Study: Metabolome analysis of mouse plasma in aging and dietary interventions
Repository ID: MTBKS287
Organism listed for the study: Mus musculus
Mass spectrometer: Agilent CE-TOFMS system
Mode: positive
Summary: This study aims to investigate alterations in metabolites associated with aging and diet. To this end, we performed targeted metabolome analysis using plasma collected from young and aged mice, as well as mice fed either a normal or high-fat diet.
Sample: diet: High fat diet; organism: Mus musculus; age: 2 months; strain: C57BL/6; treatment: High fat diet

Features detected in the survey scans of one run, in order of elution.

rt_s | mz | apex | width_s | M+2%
873 | 311.254 | 4.1e3 | 16 | -
873 | 182.038 | 2.6e3 | 4 | -
874 | 66.983 | 3.1e3 | 5 | -
874 | 101.009 | 2.7e3 | 12 | -
874 | 201.111 | 2.3e3 | 15 | -
875 | 182.032 | 2.8e3 | 3 | -
875 | 385.290 | 2.7e3 | 10 | -
875 | 251.080 | 2.4e3 | 6 | -
876 | 355.280 | 5.9e3 | 37 | -
877 | 66.277 | 7.0e3 | 5 | -
877 | 487.366 | 2.8e3 | 4 | -
878 | 162.990 | 4.2e3 | 4 | -
878 | 297.245 | 2.6e3 | 20 | -
878 | 83.149 | 2.6e3 | 16 | -
880 | 66.160 | 1.3e4 | 19 | -
880 | 68.017 | 4.2e3 | 9 | -
880 | 67.309 | 2.6e3 | 7 | -
880 | 182.038 | 2.4e3 | 5 | -
880 | 67.332 | 2.5e3 | 5 | -
881 | 66.530 | 5.1e3 | 5 | -
881 | 162.995 | 3.5e3 | 13 | -
882 | 116.996 | 4.8e3 | 11 | -
882 | 129.032 | 1.1e4 | 129 | -
882 | 251.073 | 2.8e3 | 63 | -
883 | 65.921 | 9.6e3 | 4 | -
883 | 65.949 | 9.2e3 | 8 | -
883 | 216.196 | 4.4e3 | 5 | -
884 | 182.033 | 2.8e3 | 15 | -
884 | 67.247 | 2.8e3 | 6 | -
886 | 66.253 | 7.7e3 | 7 | -
886 | 64.017 | 2.6e3 | 23 | -
886 | 67.441 | 2.4e3 | 5 | -
888 | 55.037 | 1.0e4 | 23 | -
888 | 297.238 | 2.4e3 | 4 | -
888 | 68.024 | 4.0e3 | 8 | -
888 | 276.158 | 2.6e3 | 7 | -
889 | 104.071 | 1.5e4 | 5 | -
889 | 66.206 | 8.3e3 | 4 | -
889 | 203.078 | 2.9e3 | 36 | -
890 | 65.794 | 1.2e4 | 6 | -
